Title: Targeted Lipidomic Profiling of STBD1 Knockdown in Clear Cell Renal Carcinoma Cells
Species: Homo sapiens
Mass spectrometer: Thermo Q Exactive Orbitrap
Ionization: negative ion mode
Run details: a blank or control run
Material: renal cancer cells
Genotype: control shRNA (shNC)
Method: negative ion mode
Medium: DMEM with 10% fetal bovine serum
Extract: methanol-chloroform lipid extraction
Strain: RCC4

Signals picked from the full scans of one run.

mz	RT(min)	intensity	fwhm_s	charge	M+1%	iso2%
510.882	8.75	2.7e4	13	-	-	-
285.909	8.75	2.5e4	10	-	-	-
275.879	8.75	2.2e4	13	-	-	-
371.901	8.75	2.2e4	13	-	-	-
207.139	8.75	1.8e4	11	-	-	-
207.836	8.75	1.5e4	8	-	-	-
801.566	8.78	6.3e4	8	-	-	-
862.597	8.83	9.4e4	5	-	-	-
271.228	8.88	1.1e5	172	-	-	-
626.549	8.88	9.2e4	6	-	-	-
881.568	8.88	9.0e4	11	-	-	-
249.970	8.91	7.8e4	14	-	-	-
857.562	8.96	9.5e4	10	-	-	-
210.949	8.99	5.3e4	13	-	-	-
882.488	8.99	4.5e4	6	-	-	-
809.514	8.99	4.5e4	14	-	-	-
227.129	8.99	4.4e4	75	-	-	-
991.538	9.01	9.5e4	8	-	-	-
734.512	9.01	9.2e4	6	1	59	-
229.874	9.01	6.8e4	32	-	-	-
897.567	9.01	4.5e4	6	-	-	-
952.551	9.01	4.0e4	15	-	-	-
870.548	9.01	4.0e4	11	-	-	-
248.799	9.01	3.9e4	8	-	-	-
306.938	9.01	3.7e4	26	-	-	-
493.242	9.01	2.7e4	24	-	-	-
295.228	9.01	2.3e4	29	-	-	-
1070.557	9.04	6.6e4	13	-	-	-
239.903	9.04	6.6e4	13	-	-	-
707.523	9.04	5.5e4	7	-	-	-
822.482	9.04	4.6e4	8	-	-	-
806.547	9.04	4.2e4	8	-	-	-
306.919	9.04	3.4e4	21	-	-	-
213.149	9.04	2.4e4	23	-	-	-
202.939	9.04	2.1e4	23	-	-	-
900.499	9.07	1.0e5	8	1	48	-
968.484	9.07	6.6e4	7	-	-	-
1278.475	9.07	6.2e4	10	-	-	-
815.598	9.07	4.1e4	10	-	-	-
225.897	9.07	3.6e4	49	-	-	-
1036.468	9.07	3.5e4	13	-	-	-
800.545	9.07	3.3e4	11	-	-	-
502.138	9.07	2.1e4	23	-	-	-
279.857	9.07	2.1e4	26	-	-	-
826.563	9.09	4.3e4	11	-	-	-
275.880	9.09	3.3e4	24	-	-	-
231.871	9.09	3.0e4	20	-	-	-
217.865	9.09	2.6e4	24	-	-	-
947.533	9.09	2.2e4	8	-	-	-
880.568	9.12	6.3e4	8	-	-	-
229.920	9.12	2.9e4	23	-	-	-
990.566	9.12	1.8e4	13	-	-	-
767.510	9.15	8.9e4	6	1	51	-
981.502	9.15	7.1e4	6	1	49	-
830.552	9.15	7.0e4	18	1	39	-
242.943	9.15	5.4e4	29	-	-	-
285.207	9.15	4.6e4	31	-	-	-
903.485	9.15	4.5e4	6	-	-	-
764.601	9.15	2.7e4	8	-	-	-
326.221	9.15	2.6e4	24	-	-	-
299.961	9.15	2.5e4	21	-	-	-
786.566	9.17	6.8e4	16	-	-	-
989.511	9.17	5.5e4	10	1	34	-
948.548	9.17	5.2e4	11	-	-	-
1161.134	9.17	4.3e4	8	-	-	-
283.170	9.17	3.9e4	39	-	-	-
367.264	9.17	3.9e4	28	-	-	-
906.584	9.17	3.9e4	16	-	-	-
898.541	9.17	3.6e4	19	-	-	-
213.076	9.17	2.8e4	21	-	-	-
373.223	9.17	2.3e4	19	-	-	-
265.851	9.17	2.2e4	21	-	-	-
215.092	9.17	2.1e4	21	-	-	-
921.524	9.20	9.8e4	8	1	74	-
1135.514	9.20	6.6e4	8	1	45	-
1057.497	9.20	5.8e4	8	-	-	-
993.525	9.20	5.5e4	8	-	-	-
1203.503	9.20	4.7e4	6	-	-	-
1061.517	9.20	3.6e4	16	-	-	-
241.144	9.20	3.3e4	21	-	-	-
241.181	9.20	2.6e4	23	-	-	-
255.160	9.20	2.6e4	24	-	-	-
702.542	9.20	2.3e4	13	-	-	-
489.277	9.20	1.9e4	20	-	-	-
214.144	9.20	1.7e4	21	-	-	-
780.472	9.23	1.1e5	10	1	61	-
752.523	9.23	8.7e4	8	1	40	-
842.592	9.23	8.6e4	21	-	-	-
994.463	9.23	8.4e4	10	1	60	-
807.492	9.23	8.2e4	10	-	-	-
848.458	9.23	6.8e4	10	1	57	-
852.471	9.23	6.1e4	6	-	-	-
920.458	9.23	5.7e4	6	-	-	-
1062.449	9.23	4.9e4	7	-	-	-
740.487	9.23	4.8e4	10	-	-	-
747.567	9.23	3.2e4	19	-	-	-
201.940	9.23	2.4e4	18	-	-	-
512.166	9.23	2.2e4	20	-	-	-
421.227	9.23	2.2e4	8	-	-	-
1016.534	9.23	2.0e4	11	-	-	-
